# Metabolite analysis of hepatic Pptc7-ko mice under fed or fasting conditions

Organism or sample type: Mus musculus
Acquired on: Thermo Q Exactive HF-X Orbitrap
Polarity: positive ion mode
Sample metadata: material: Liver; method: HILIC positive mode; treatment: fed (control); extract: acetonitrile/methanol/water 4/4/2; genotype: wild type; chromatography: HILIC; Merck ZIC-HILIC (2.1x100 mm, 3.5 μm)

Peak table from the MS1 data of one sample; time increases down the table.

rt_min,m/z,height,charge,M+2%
7.51,404.9933,2.5e5,-,-
7.51,362.9570,2.4e5,-,-
7.51,726.4624,2.4e5,1,-
7.51,322.9786,2.3e5,-,-
7.51,368.2794,2.3e5,-,-
7.51,724.5158,2.2e5,-,-
7.51,263.9850,2.2e5,-,-
7.52,329.0069,5.4e5,-,-
7.52,278.9554,3.8e5,-,-
7.52,364.0164,2.7e5,-,-
7.53,116.0708,5.4e5,-,-
7.54,199.0390,3.5e5,-,-
7.54,124.0243,2.8e5,-,-
7.55,262.9815,2.9e6,-,-
7.55,808.5142,9.6e5,1,-
7.55,304.0079,6.9e5,-,-
7.55,318.3001,4.3e5,1,-
7.55,784.5160,3.9e5,1,-
7.55,297.9910,3.5e5,-,-
7.55,256.2997,3.4e5,-,-
7.55,338.9674,3.1e5,-,-
7.55,323.0400,3.1e5,-,-
7.55,266.1242,3.1e5,-,-
7.55,508.9906,2.2e5,-,-
7.56,247.0039,1.0e6,1,-
7.56,813.5469,8.3e5,1,-
7.57,202.1801,5.3e5,-,-
7.57,380.2693,4.4e5,-,-
7.57,115.1233,3.5e5,-,-
7.57,265.1579,3.2e5,-,-
7.57,342.2635,2.7e5,-,-
7.58,289.2121,3.0e5,-,-
7.59,100.0874,3.9e5,-,-
7.61,725.5569,3.0e5,1,-
7.62,481.2256,1.6e6,1,-
7.62,227.0769,8.8e5,-,-
7.64,162.1489,6.8e5,-,-
7.64,704.5783,5.4e5,-,-
7.64,152.0567,4.1e5,-,-
7.64,174.0387,2.3e5,-,-
7.65,105.0427,2.2e6,-,-
7.65,202.9692,9.7e5,-,-
7.65,148.9934,7.4e5,-,-
7.65,146.9803,6.1e5,-,-
7.65,167.1179,2.9e5,-,-
7.65,270.0017,2.6e5,-,-
7.66,155.1179,5.0e5,-,-
7.66,198.0584,3.0e5,-,-
7.66,150.0914,2.4e5,-,-
7.67,123.9409,3.1e5,-,-
7.67,190.0451,2.9e5,-,-
7.67,164.9925,2.9e5,-,-
7.68,703.5749,1.3e6,-,-
7.68,247.1665,7.7e5,-,-
7.68,231.0216,7.3e5,-,-
7.68,143.1179,6.3e5,-,-
7.68,307.0076,5.2e5,-,-
7.68,266.0310,4.8e5,-,-
7.68,236.1756,3.8e5,-,-
7.68,313.0244,3.5e5,-,-
7.68,267.9678,3.0e5,-,-
7.68,389.0106,2.8e5,-,-
7.68,192.9444,2.4e5,-,-
7.68,250.0536,2.2e5,-,-
7.69,255.2191,2.8e6,2,-
7.69,509.4314,2.2e6,1,6
7.69,196.1444,5.1e5,-,-
7.69,189.9698,4.0e5,-,-
7.69,249.1808,3.3e5,-,-
7.69,545.4077,3.0e5,1,-
7.69,88.1126,2.4e5,-,-
7.70,179.0352,1.5e6,1,-
7.70,112.0873,1.5e6,1,-
7.70,107.9672,1.2e6,-,-
7.70,162.0087,7.5e5,-,-
7.70,120.9664,6.9e5,-,-
7.70,269.9660,2.8e5,-,-
7.72,164.0069,3.3e5,-,-
7.72,105.9960,3.3e5,-,-
7.73,111.0920,1.2e6,1,6
7.73,820.6001,9.2e5,1,17
7.73,351.0013,8.3e5,-,-
7.73,448.3412,7.9e5,-,-
7.73,271.9727,3.7e5,-,-
7.73,159.1510,2.8e5,-,-
7.73,454.3892,2.4e5,-,-
7.73,123.1170,2.3e5,-,-
7.74,284.9722,1.0e6,-,-
7.74,434.3124,4.5e5,-,-
7.74,168.1495,4.4e5,-,-
7.74,398.2414,4.0e5,-,-
7.74,433.0044,3.6e5,-,-
7.74,228.0218,2.6e5,-,-
7.74,366.9754,2.2e5,-,-
7.75,145.0972,4.1e5,-,-
7.75,87.0922,3.3e5,-,-
7.75,374.9949,3.3e5,-,-
7.76,446.3254,5.3e5,1,-
7.76,478.2932,3.1e5,-,-
7.76,450.3575,2.5e5,-,-
7.77,428.3746,1.1e6,1,-
7.77,124.0871,7.3e5,-,-
7.77,231.1702,3.5e5,-,-
7.77,224.1253,2.9e5,-,-
7.78,473.2646,2.3e6,1,-
7.78,188.0542,1.4e6,1,-
7.78,166.0722,1.2e6,1,-
7.78,112.0509,1.2e6,-,-
7.78,599.5485,1.1e6,1,-
7.78,217.0059,1.0e6,-,-
7.78,244.0928,9.5e5,1,-
7.78,266.0746,7.7e5,-,-
7.78,236.0379,5.4e5,-,-
7.78,302.1458,4.7e5,-,-
7.78,412.3420,4.4e5,-,-
7.78,206.1751,3.2e5,-,-
7.78,103.1234,2.5e5,-,-
7.79,300.2776,6.7e5,2,-
7.79,414.3576,3.9e5,-,-
7.79,414.3218,2.9e5,-,-
7.80,422.3259,2.4e6,1,-
7.80,562.3507,3.3e5,-,-
7.80,282.1368,2.2e5,-,-
7.81,526.2928,2.9e6,1,-
7.81,247.0164,9.0e5,-,-
7.81,811.6682,7.8e5,1,-
7.81,420.3095,6.6e5,1,-
7.81,548.2749,5.0e5,-,-
7.81,835.6662,4.7e5,1,-
7.81,316.2480,4.7e5,-,-
7.81,384.3116,3.5e5,-,-
7.81,524.2745,3.1e5,-,-
7.81,219.9803,3.0e5,-,-
7.81,799.6680,3.0e5,-,-
7.81,801.6827,2.4e5,-,-
7.82,150.9768,1.8e6,-,-
7.82,502.2926,1.7e6,1,-
7.82,248.2113,7.9e5,2,-
7.82,787.6675,7.1e5,1,-
7.82,785.6521,6.7e5,1,-
7.82,495.4153,5.1e5,-,-
7.82,139.1230,3.9e5,-,-
7.82,404.2770,3.5e5,-,-
7.83,314.2323,2.2e6,1,-
7.83,176.0293,2.2e6,1,-
7.83,386.3262,1.5e6,1,-
7.83,358.2949,1.2e6,1,-
7.83,356.2791,5.6e5,1,-
7.83,195.0113,2.8e5,-,-
7.84,165.0555,1.4e6,-,-
7.84,329.0193,5.8e5,-,-
7.84,130.1591,4.1e5,-,-
7.84,188.1756,3.9e5,-,-
7.84,708.5115,3.5e5,1,-
7.84,392.2781,3.2e5,-,-
7.84,113.1076,3.2e5,-,-
7.84,211.0123,2.9e5,-,-
7.84,301.9835,2.3e5,-,-
7.85,172.1695,1.3e6,1,-
7.85,590.3215,1.2e6,1,9
7.85,394.2942,9.0e5,1,-
7.85,252.0154,8.8e5,1,-
7.85,680.4800,8.0e5,1,-
7.85,504.3065,5.9e5,1,-
7.85,323.0024,5.8e5,-,-
7.85,570.3543,5.1e5,1,-
7.85,552.4023,4.7e5,1,-
7.85,225.2072,4.5e5,-,-
7.85,194.1651,3.1e5,-,-
7.85,630.3352,3.1e5,1,-
7.85,168.0477,2.6e5,-,-
7.86,368.2793,2.3e6,1,-
7.86,480.3086,1.9e6,1,-
7.86,566.3217,1.4e6,1,-
7.86,199.1804,6.1e5,-,-
7.86,538.3865,3.9e5,1,-
7.86,100.0874,3.8e5,-,-
7.86,538.3505,3.7e5,-,-
7.86,152.1069,3.6e5,-,-
7.86,307.0250,2.3e5,-,-
7.87,214.0742,1.7e6,-,-
7.87,478.2928,1.3e6,1,-
7.87,299.0088,8.3e5,-,-
7.87,292.9919,5.4e5,-,-
7.87,731.6058,5.1e5,1,-
7.87,500.2756,2.8e5,-,-
7.88,725.5565,1.2e6,1,-
7.88,236.0562,5.4e5,-,-
7.88,701.5588,4.2e5,1,-
7.88,374.9947,3.1e5,-,-
7.88,562.3268,3.1e5,-,-
7.88,628.3560,2.4e5,-,-
7.89,476.2748,1.3e6,1,-
7.89,558.2956,3.5e5,1,-
7.89,498.2567,2.9e5,-,-
7.89,146.1175,2.6e5,-,-
7.89,689.5590,2.5e5,-,-
7.90,510.3554,8.1e5,1,-
7.90,366.2626,3.4e5,-,-
7.90,624.3249,2.3e5,-,-
7.91,234.1521,3.0e6,1,5
7.91,344.2792,2.8e6,1,-
7.91,160.1331,1.5e6,1,-
7.91,203.0150,1.0e6,-,-
7.91,342.2635,7.4e5,1,-
7.91,194.1209,4.7e5,-,-
7.91,452.2767,3.5e5,-,-
7.91,285.0178,2.3e5,-,-
7.91,206.1209,2.2e5,-,-
7.92,534.2954,1.0e6,1,-
7.92,241.2034,6.1e5,2,-
7.92,361.2734,5.7e5,-,-
7.92,481.4000,3.8e5,-,-
7.92,226.0928,3.4e5,-,-
7.92,206.1519,3.3e5,-,-
7.92,621.3036,2.7e5,-,-
7.94,494.3239,1.5e6,1,-
7.94,600.3257,9.9e5,1,-
7.94,594.3078,5.2e5,1,-
7.94,516.3058,5.0e5,1,-
7.94,603.2976,3.7e5,1,-
7.94,578.3301,2.9e5,1,-
7.94,616.2903,2.6e5,-,-
7.94,482.4047,2.2e5,-,-
7.95,284.9721,6.7e5,-,-
7.96,262.9814,2.2e6,1,-
7.96,590.3215,1.7e6,1,8
7.96,351.0012,7.5e5,-,-
7.96,180.9783,7.5e5,-,-
7.96,202.9692,7.3e5,-,-
7.96,570.3534,5.5e5,1,-
7.96,80.9484,5.0e5,-,-
7.96,304.0078,4.8e5,-,-
7.96,281.9519,3.8e5,-,-
7.96,249.1807,2.9e5,-,-
7.96,426.9873,2.8e5,-,-
7.96,278.9552,2.5e5,-,-
7.96,228.0217,2.2e5,-,-
7.97,165.1055,2.0e6,-,-
7.97,566.3216,1.8e6,1,-
7.97,344.9842,9.7e5,-,-
7.97,151.0942,7.9e5,-,-
7.97,247.0038,7.2e5,1,17
7.97,72.0814,6.5e5,-,-
7.97,433.0045,3.5e5,-,-
7.97,324.1107,3.2e5,-,-
7.97,206.0273,3.1e5,-,-
7.97,329.0067,2.9e5,-,-
7.97,151.0918,2.8e5,-,-
7.97,297.9909,2.4e5,-,-
7.97,293.1062,2.4e5,-,-
7.98,468.3083,2.3e5,-,-
8.00,229.1910,3.1e6,1,-
8.00,386.2898,2.3e6,1,-
8.00,99.0921,1.3e6,1,-
8.00,167.1542,1.0e6,-,-
8.00,124.0870,1.0e6,-,-
8.00,88.0875,1.0e6,-,-
8.00,328.2479,9.8e5,1,-
8.00,708.5111,6.9e5,1,-
8.00,288.2895,5.0e5,-,-
8.00,184.0556,3.5e5,-,-
8.00,244.2634,2.7e5,-,-
8.00,460.2692,2.7e5,-,-
8.00,244.9539,2.5e5,-,-
8.00,340.2480,2.5e5,-,-
8.00,482.3603,2.4e5,-,-
8.00,339.0175,2.4e5,-,-
8.00,238.9868,2.3e5,-,-
8.01,326.2323,1.0e6,-,-
8.01,148.0790,8.1e5,1,-
8.01,82.9455,7.4e5,-,-
8.01,372.3106,4.9e5,-,-
8.01,263.1752,4.1e5,-,-
8.01,197.9604,3.1e5,-,-
8.01,73.0767,2.8e5,-,-
8.01,97.0765,2.8e5,-,-
8.01,302.1959,2.4e5,-,-
8.02,83.0610,1.9e6,-,-
8.02,174.1488,1.9e6,1,-
8.02,80.9484,1.8e6,-,-
8.02,384.2741,1.5e6,1,-
8.02,121.9746,6.4e5,-,-
8.02,361.2734,4.7e5,1,-
8.02,312.2166,3.9e5,-,-
8.02,426.3575,3.5e5,-,-
8.02,198.8621,3.4e5,-,-
8.02,123.9716,2.5e5,-,-
8.03,184.0731,4.2e5,-,-
8.03,196.8650,3.4e5,-,-
8.03,214.9425,2.9e5,-,-
8.03,319.1361,2.7e5,-,-
8.04,198.0105,1.0e6,-,-
8.04,124.0870,1.0e6,-,-
8.04,96.9222,5.1e5,-,-
8.04,398.3263,4.0e5,-,-
8.04,370.2949,3.2e5,1,-
8.05,302.2323,4.8e5,1,-
8.05,200.0074,3.4e5,-,-
8.06,300.2167,1.9e6,1,-
8.06,442.3526,1.1e6,1,-
8.06,552.4023,7.4e5,1,-
8.06,382.2584,3.0e5,-,-
8.07,566.3218,5.7e5,1,-
8.07,156.9840,5.1e5,-,-
8.07,444.3686,4.0e5,-,-
8.07,713.0667,3.8e5,-,-
8.07,711.0694,3.5e5,-,-
8.07,550.3868,3.5e5,-,-
8.07,715.0636,3.2e5,-,-
8.09,298.2011,8.2e5,-,-
8.09,132.1019,7.3e5,-,-
8.09,538.3867,7.0e5,1,-
8.09,440.3370,5.9e5,-,-
8.09,382.2950,4.4e5,1,-
8.09,548.3730,3.0e5,-,-
8.09,212.1181,3.0e5,-,-
8.09,147.0764,2.8e5,-,-
8.09,326.1959,2.4e5,-,-
8.11,664.4570,2.9e6,-,-
8.11,212.0950,1.3e6,-,-
8.11,415.2113,8.6e5,1,-
8.11,400.3421,4.8e5,1,-
8.11,242.0997,3.9e5,-,-
8.11,432.2378,3.1e5,-,-
8.11,424.3419,2.7e5,-,-
8.11,138.0580,2.7e5,-,-
8.11,137.0458,2.6e5,-,-
8.11,138.9064,2.4e5,-,-
8.12,598.3172,2.4e6,1,-
8.12,708.5114,2.1e6,1,-
8.12,473.2646,1.7e6,1,6
8.12,202.1437,1.5e6,1,-
8.12,398.2898,1.2e6,1,-
8.12,101.0714,1.0e6,-,-
8.12,274.2738,9.6e5,1,-
8.12,152.0706,9.3e5,1,-
8.12,305.1607,8.9e5,1,-
8.12,111.0920,7.4e5,-,-
8.12,230.2478,6.2e5,-,-
8.12,118.0865,5.9e5,-,-
8.12,102.0918,5.7e5,-,-
8.12,233.1131,4.9e5,-,-
8.12,508.3415,4.8e5,1,-
8.12,310.2010,4.1e5,-,-
8.12,189.1233,3.9e5,-,-
8.12,562.3272,3.7e5,-,-
8.12,438.3212,2.8e5,-,-
8.13,412.3053,8.5e5,-,-
8.13,211.0122,7.5e5,-,-
8.13,532.3377,4.9e5,-,-
8.13,600.2819,3.7e5,-,-
8.13,460.2691,3.5e5,-,-
8.13,229.1547,3.2e5,-,-
8.13,275.1098,2.7e5,-,-
8.13,207.1128,2.7e5,-,-
8.13,360.2746,2.5e5,-,-
8.13,302.3051,2.5e5,-,-
8.13,98.0969,2.3e5,-,-
8.14,260.1855,1.5e6,1,-
8.14,576.2808,1.3e6,1,33
8.14,558.2952,1.3e6,-,-
8.14,386.2900,9.4e5,1,-
8.14,515.3131,8.5e5,2,-
8.14,554.3925,6.9e5,-,-
8.14,356.2428,6.2e5,-,-
8.14,507.3242,6.1e5,2,-
8.14,527.3134,5.6e5,-,-
8.14,388.3056,5.3e5,1,-
8.14,624.3243,4.3e5,-,-
8.14,398.2415,3.4e5,-,-
8.14,184.0732,3.2e5,-,-
8.14,621.3040,3.1e5,-,-
8.14,286.2011,2.9e5,-,-
8.14,79.9903,2.8e5,-,-
8.14,363.1624,2.5e5,-,-
8.14,244.9539,2.4e5,-,-
8.15,600.3264,2.2e6,1,14
8.15,594.3078,1.8e6,1,-
8.15,516.3056,1.8e6,1,-
8.15,603.2971,1.3e6,-,-
8.15,685.4356,1.3e6,1,-
8.15,578.3300,1.1e6,1,-
8.15,991.6706,7.7e5,-,-
8.15,616.2900,7.6e5,-,-
8.15,351.0013,6.2e5,-,-
8.15,288.1600,5.5e5,-,-
8.15,828.5513,4.9e5,1,-
8.15,701.4091,4.1e5,-,-
8.15,135.0029,3.7e5,-,-
8.15,478.3304,3.7e5,-,-
8.15,187.9986,2.9e5,-,-
8.15,682.3270,2.8e5,-,-
8.15,437.1929,2.8e5,-,-
8.15,147.0222,2.3e5,-,-
8.16,268.9983,3.0e6,1,-
8.16,482.3241,1.2e6,1,-
8.16,215.1754,7.8e5,1,-
8.16,125.1075,4.4e5,-,-
8.16,504.3062,4.3e5,-,-
